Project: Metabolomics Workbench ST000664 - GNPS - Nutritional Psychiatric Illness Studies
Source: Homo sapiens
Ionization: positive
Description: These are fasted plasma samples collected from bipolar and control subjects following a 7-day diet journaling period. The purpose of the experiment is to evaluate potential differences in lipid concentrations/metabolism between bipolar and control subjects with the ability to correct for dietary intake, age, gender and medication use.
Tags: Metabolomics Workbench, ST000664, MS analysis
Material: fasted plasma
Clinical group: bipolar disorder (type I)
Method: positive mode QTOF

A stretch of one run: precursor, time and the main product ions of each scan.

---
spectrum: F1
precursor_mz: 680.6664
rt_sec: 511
mzs: [59.0628,264.2685,381.2996,383.3155,409.3285,435.3470,463.3787,491.4097,495.2740,519.4402,547.4819,551.3321,586.5872,603.5317,604.6010,607.3892,622.6240,662.6422,663.4485,663.5680,678.4709,680.6639]
intensities: [184,13,34,50,6,7,35,22,8,35,10,11,8,8,47,16,6,7,51,10,14,999]

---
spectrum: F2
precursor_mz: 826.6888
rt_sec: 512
mzs: [184.0728,278.2861,646.6493,654.6164,768.5991,778.6077,808.6986,815.6948,816.6957]
intensities: [431,37,64,128,56,260,167,999,69]

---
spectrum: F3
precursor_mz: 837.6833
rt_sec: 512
mzs: [654.6143,778.6065,837.6785]
intensities: [120,234,999]

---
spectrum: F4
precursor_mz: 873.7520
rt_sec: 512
mzs: [184.0732,654.6107,778.6133,815.6964,837.6864,873.7455]
intensities: [154,34,39,999,33,203]

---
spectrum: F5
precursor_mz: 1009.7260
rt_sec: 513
mzs: [184.0728,815.6955,992.7892,1009.7250]
intensities: [111,999,37,246]

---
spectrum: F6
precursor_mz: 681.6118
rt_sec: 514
mzs: [59.0627,60.0673,263.2377,381.2991,382.2979,382.3157,383.3153,384.3186,407.3101,407.3259,408.3228,410.3327,435.3540,436.3518,463.3755,464.3705,492.4058,496.2664,519.4354,520.4620,548.4743,552.3243,576.5024,604.5416,605.6071,608.3907,664.4521,664.5547]
intensities: [999,35,38,105,66,63,245,225,85,37,175,38,69,111,35,55,81,58,67,59,153,78,235,41,218,117,282,55]

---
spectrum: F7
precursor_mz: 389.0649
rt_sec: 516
mzs: [116.9680,134.9781,195.0361,371.0561,389.0647]
intensities: [265,39,999,214,62]

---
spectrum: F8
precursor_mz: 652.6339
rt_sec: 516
mzs: [59.0620,264.2672,265.2704,267.2763,339.2912,353.3043,369.3480,458.3389,616.5952,616.6320,617.5405,634.6092,634.6451,652.6319]
intensities: [116,81,20,39,55,45,35,51,59,45,67,223,83,999]

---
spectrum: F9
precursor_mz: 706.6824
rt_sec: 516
mzs: [59.0625,262.2510,264.2657,407.3177,409.3338,411.3440,489.3929,517.4286,519.4418,573.4783,601.4972,630.6193,648.6332,689.5727,704.4186,704.4484,706.6790]
intensities: [139,6,6,7,31,14,32,14,16,5,6,43,9,9,6,8,999]

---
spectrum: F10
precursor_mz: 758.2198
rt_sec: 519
mzs: [147.0660,149.0441,184.0735,207.0325,221.0845,266.9979,281.0508,295.0995,299.0609,326.9656,341.0193,355.0686,359.0280,415.0373,429.0874,475.0026,503.1062,741.5128,758.2202]
intensities: [15,7,94,10,27,9,126,10,18,8,65,54,9,52,78,5,119,6,999]

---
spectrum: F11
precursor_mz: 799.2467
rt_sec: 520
mzs: [59.0624,184.0732,217.0182,393.0305,411.0473,587.0591,605.0746,760.5837,781.0880,782.5777,799.2476]
intensities: [98,30,351,19,568,53,215,19,31,20,999]

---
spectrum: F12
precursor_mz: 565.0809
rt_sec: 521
mzs: [195.0353,268.9497,310.9934,329.0087,371.0535,565.0839]
intensities: [241,34,51,134,999,105]

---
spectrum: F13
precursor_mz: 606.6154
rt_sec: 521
mzs: [217.0160,266.2841,284.2979,340.3576,588.6017,606.6152]
intensities: [8,217,28,65,246,999]

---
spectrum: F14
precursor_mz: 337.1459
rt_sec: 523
mzs: [59.0641,201.0437,277.0297,277.0532,279.0951,337.1477]
intensities: [247,191,153,38,999,328]

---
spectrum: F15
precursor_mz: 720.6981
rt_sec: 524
mzs: [59.0624,184.0686,278.2855,369.3511,579.5362,605.5474,644.6275,644.6589,661.5477,662.6499,703.5453,718.3512,718.4106,720.6953]
intensities: [90,35,7,57,237,9,15,19,11,24,23,43,9,999]

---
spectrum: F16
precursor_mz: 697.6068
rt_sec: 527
mzs: [59.0624,175.1455,293.2050,294.2200,311.2231,312.2253,369.3508,370.3551,580.5503,581.5301,582.5396,680.4263,680.5680,695.4141,697.6014]
intensities: [158,7,11,16,11,6,81,119,20,6,24,9,16,11,999]

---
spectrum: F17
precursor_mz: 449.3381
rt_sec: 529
mzs: [59.0629,116.9670,177.0914,195.0367,255.0053,255.0166,255.0978,362.8958,373.0589,391.0685,419.3299,428.8347,449.3350]
intensities: [909,45,46,122,35,35,38,33,34,106,54,72,999]

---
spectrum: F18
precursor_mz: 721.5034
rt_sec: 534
mzs: [59.0621,142.9461,335.2191,369.3542,370.3383,370.3573,424.3560,451.2144,519.4458,580.5154,580.5383,658.6383,704.5533,721.4946]
intensities: [30,7,11,60,12,54,8,74,9,27,48,5,16,999]

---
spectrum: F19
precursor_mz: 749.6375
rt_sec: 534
mzs: [59.0626,264.2696,632.6290,650.6357,747.2347,749.6395]
intensities: [135,8,28,18,7,999]

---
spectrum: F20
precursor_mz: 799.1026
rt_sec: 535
mzs: [217.0178,411.0466,587.0563,605.0750,799.0984]
intensities: [553,999,52,289,167]

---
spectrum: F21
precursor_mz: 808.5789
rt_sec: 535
mzs: [146.9799,184.0720,279.2314,432.3517,487.3786,493.4291,495.4387,509.4175,521.4558,535.4371,537.4567,549.4938,563.4417,563.4677,591.4966,603.5374,619.5331,621.4838,625.5193,746.5541,748.6132,749.5063,749.5646,750.6091,773.6447,791.6761,808.5833]
intensities: [6,53,18,22,8,9,152,48,29,125,20,21,7,69,112,18,21,8,46,10,154,67,10,7,7,61,999]

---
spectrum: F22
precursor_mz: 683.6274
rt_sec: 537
mzs: [59.0624,265.2469,381.3133,382.0866,383.3132,384.3196,385.3485,386.3483,409.3287,410.3394,411.3488,437.3679,437.3888,438.3657,465.4037,466.3954,468.4102,494.4215,494.4488,496.4412,522.4663,524.4634,550.4810,577.5226,578.5240,579.5453,648.6157,672.6235]
intensities: [246,56,61,56,533,729,129,327,529,679,52,90,60,250,74,134,105,114,76,165,150,72,131,178,752,69,58,999]

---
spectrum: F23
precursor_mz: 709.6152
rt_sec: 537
mzs: [59.0627,60.0668,264.2667,265.2733,409.3326,410.3319,411.3458,412.3509,435.3481,436.3527,438.3673,463.3766,464.3840,491.4061,492.4108,519.4426,520.4413,547.4677,548.4714,575.4911,576.5026,604.5307,615.6243,633.6348,651.6451,707.4434,707.4708,709.6116]
intensities: [999,70,73,47,106,158,238,346,60,90,65,78,156,85,295,84,207,51,163,40,198,56,51,390,83,59,39,877]

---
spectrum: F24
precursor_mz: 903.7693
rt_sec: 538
mzs: [59.0633,195.0360,196.0395,253.0890,254.0916,576.5254,604.5344,633.6326,708.6923,709.6990,709.7321,843.6234,844.6231,886.7180,903.7684]
intensities: [73,196,27,686,123,21,24,26,21,111,26,24,40,68,999]

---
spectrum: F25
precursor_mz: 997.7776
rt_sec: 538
mzs: [165.0976,289.2934,307.2991,389.0696,429.3709,430.3861,445.3668,503.4244,504.4397,803.6696,823.6938,912.7430,937.5885,997.7906]
intensities: [22,30,20,19,584,53,332,47,26,35,23,18,24,999]

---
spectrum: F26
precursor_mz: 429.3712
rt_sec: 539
mzs: [59.0653,71.0843,116.9679,137.1004,149.0949,163.1120,165.0912,173.0966,175.1102,177.0892,189.1326,191.1019,195.0332,204.1123,205.1183,233.1533,247.1815,289.2158,303.2340,310.9999,329.0010,345.2856,371.0529,371.0865,383.3186,399.2906,401.3403,429.3748]
intensities: [12,25,11,12,40,67,167,14,26,68,14,54,48,15,21,16,25,42,11,21,35,15,197,15,15,16,50,999]

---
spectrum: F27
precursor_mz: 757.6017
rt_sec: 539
mzs: [672.6241,695.6168,757.5928]
intensities: [999,83,479]

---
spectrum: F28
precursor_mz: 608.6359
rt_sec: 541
mzs: [268.2990,286.3099,340.3569,414.2643,590.6194,591.5960,608.6321]
intensities: [259,43,99,13,286,14,999]

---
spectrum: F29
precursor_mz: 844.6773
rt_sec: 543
mzs: [116.9683,184.0729,185.0747,195.0355,632.6276,784.5989,786.5948]
intensities: [56,409,41,999,48,43,461]

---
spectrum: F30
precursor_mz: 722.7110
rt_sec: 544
mzs: [59.0627,278.2854,369.3457,425.3632,451.3771,463.3764,479.4134,491.4061,505.4271,519.4416,533.4466,547.4750,561.4929,607.5663,646.6497,687.6143,704.6915,705.5002,720.3899,722.7092]
intensities: [92,11,6,36,11,9,6,9,24,17,6,7,9,10,34,6,7,25,8,999]

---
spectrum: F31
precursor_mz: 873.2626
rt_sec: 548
mzs: [59.0636,184.0720,195.0264,195.0400,575.5043,599.5048,814.6418,815.6976,866.6957,873.2661]
intensities: [57,33,11,43,49,63,11,11,23,999]

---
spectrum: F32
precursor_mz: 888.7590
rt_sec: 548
mzs: [571.4703,573.4879,575.5002,589.4768,590.4941,591.4846,597.4910,599.5018,601.5183,603.5305,830.6953,835.7095,853.7269,871.7286,888.7562]
intensities: [59,102,153,56,48,87,145,63,86,38,54,67,999,74,944]

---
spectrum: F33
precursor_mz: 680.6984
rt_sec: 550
mzs: [59.0628,367.3350,369.3531,439.1977,495.2640,551.3243,607.3893,622.6480,635.6523,645.5587,662.6710,663.4506,680.6970]
intensities: [118,24,178,30,136,145,160,29,19,61,48,539,999]

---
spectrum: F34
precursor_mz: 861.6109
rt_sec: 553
mzs: [195.0360,277.2174,547.4762,548.4628,548.4844,549.4815,549.5078,550.4947,561.4520,562.4537,563.4675,564.4683,566.4814,575.5048,576.5034,578.5212,587.4651,588.4687,589.4768,590.4786,601.5116,602.5240,603.5333,604.5342,615.5027,616.4995,826.6924,844.7065]
intensities: [930,63,51,44,62,91,49,143,206,364,226,363,89,197,362,83,154,519,101,118,49,95,48,195,80,202,117,999]

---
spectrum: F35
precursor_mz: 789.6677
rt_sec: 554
mzs: [59.0636,97.0801,100.1113,125.0024,184.0730,185.0781,186.0786,401.1817,489.3995,491.4143,492.4066,575.5059,600.4914,704.5568,754.7033,772.6516,787.1419,789.6722]
intensities: [75,26,17,19,319,41,18,26,29,22,15,19,20,17,23,18,14,999]

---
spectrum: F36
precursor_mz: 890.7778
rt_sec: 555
mzs: [573.4848,575.5016,577.5175,591.4898,599.4998,601.5196,617.5132,837.7357,855.7396,873.7423,890.7717]
intensities: [167,338,67,32,298,131,34,42,999,73,793]

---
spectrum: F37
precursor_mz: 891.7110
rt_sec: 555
mzs: [573.4858,574.4865,575.5016,576.5030,578.5182,599.5078,600.5042,601.5146,602.5216,838.7323,856.7429,874.7579,891.7022]
intensities: [29,59,68,120,33,34,115,24,61,19,560,54,999]

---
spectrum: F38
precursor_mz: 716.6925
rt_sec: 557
mzs: [59.0631,360.3503,640.6258,716.6918]
intensities: [544,30,56,999]

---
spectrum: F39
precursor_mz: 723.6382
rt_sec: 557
mzs: [59.0629,335.2222,339.2805,369.3616,370.3659,450.3835,461.4913,477.3871,550.4715,550.5079,564.5271,608.5821,664.6518,678.6512,688.6163,705.7055,706.4668,706.5118,723.6359]
intensities: [110,9,28,14,14,16,16,11,23,44,30,49,19,26,85,20,7,40,999]

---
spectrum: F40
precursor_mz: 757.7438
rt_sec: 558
mzs: [83.0866,100.1135,184.0739,337.2427,338.2440,355.2506,356.2552,397.2873,398.2934,416.3078,696.5972,697.5391,697.5867,715.5916,757.7379]
intensities: [18,252,14,117,83,29,14,11,11,20,24,13,294,17,999]

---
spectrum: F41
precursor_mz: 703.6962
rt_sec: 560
mzs: [184.0736,343.2599,344.2569,422.3256,433.3351,447.3554,685.5612,703.6974]
intensities: [106,27,13,8,6,9,20,999]

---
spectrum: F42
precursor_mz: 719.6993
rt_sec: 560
mzs: [59.0627,60.0658,62.0622,281.2801,360.3487,640.6231,641.6196,641.6403,642.6462,661.5214,684.6081,684.6524,684.6765,719.6963]
intensities: [196,24,16,34,13,173,108,34,60,43,53,9,18,999]

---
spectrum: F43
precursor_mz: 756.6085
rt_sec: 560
mzs: [184.0722,337.2425,355.2516,360.3491,397.2895,397.3136,416.3127,696.5822,714.5787,756.6003]
intensities: [16,197,52,12,30,12,10,321,20,999]

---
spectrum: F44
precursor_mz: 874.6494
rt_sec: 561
mzs: [217.0181,575.5026,577.4933,601.5178,680.6202,874.6475]
intensities: [499,33,34,35,999,977]

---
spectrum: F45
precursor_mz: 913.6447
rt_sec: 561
mzs: [116.9673,195.0359,277.2177,576.5118,590.4741,591.5018,592.4995,599.5007,600.5132,601.5115,601.5370,602.5208,613.4739,613.5029,614.4821,615.4994,616.5015,639.5049,640.4801,640.4972,878.7276,878.7538,895.7521,896.7415,913.6506]
intensities: [50,999,79,70,42,86,183,105,153,50,53,147,90,38,292,104,262,31,46,68,94,38,36,612,710]

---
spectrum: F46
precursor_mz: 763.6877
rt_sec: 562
mzs: [463.3762,464.3808,465.3936,466.3961,467.4088,468.4135,489.3933,490.3964,491.4102,492.4114,494.4233,517.4247,518.4260,519.4394,520.4440,545.4567,546.4582,547.4700,548.4766,573.4870,574.4893,575.5047,576.5061,601.5191,602.5208,681.6219,728.6205,746.6298]
intensities: [375,505,675,999,162,249,220,378,160,304,53,115,298,74,168,164,361,41,120,119,388,111,406,151,705,394,59,355]

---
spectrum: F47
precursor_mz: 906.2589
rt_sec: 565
mzs: [59.0621,184.0732,207.0310,221.0835,281.0498,295.1068,299.0602,341.0186,355.0726,359.0273,400.9736,415.0353,429.0864,489.0646,503.1036,576.5034,577.5291,578.5132,597.4775,602.5299,607.4650,623.4886,846.6057,870.7866,889.2673,889.6644,902.8744,906.2562]
intensities: [16,20,10,24,26,11,8,32,114,9,6,10,164,7,10,5,10,9,9,7,7,7,8,7,6,5,8,999]

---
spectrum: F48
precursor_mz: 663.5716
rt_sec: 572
mzs: [147.1175,161.1339,179.1442,277.2178,295.2268,369.3509,495.2767,551.3258,607.3853,663.5661]
intensities: [37,46,38,130,255,999,42,45,51,546]

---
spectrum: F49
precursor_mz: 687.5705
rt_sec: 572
mzs: [147.1136,161.1375,215.1768,317.2104,318.2047,319.2190,319.2379,369.3520,432.0855,687.5623]
intensities: [17,9,14,19,27,8,13,233,42,999]

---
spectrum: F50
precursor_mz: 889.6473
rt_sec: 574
mzs: [195.0358,277.2182,315.1839,574.4796,575.5025,576.5063,577.5160,578.5150,589.4775,590.4791,591.5026,592.4960,598.4803,601.5209,602.5149,602.5400,603.5383,604.5239,604.5508,609.4464,615.4972,616.5047,807.6405,854.7000,854.7332,872.7399,886.8162,886.8950]
intensities: [643,59,47,57,153,456,289,156,165,429,162,229,73,124,141,48,54,107,50,48,259,509,58,51,123,999,55,61]

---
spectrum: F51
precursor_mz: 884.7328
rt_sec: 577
mzs: [339.2873,573.4852,575.5010,587.4674,597.4873,599.5017,601.5157,611.4609,613.4814,625.5160,867.7019,884.7320]
intensities: [22,414,543,18,31,27,53,21,18,144,179,999]
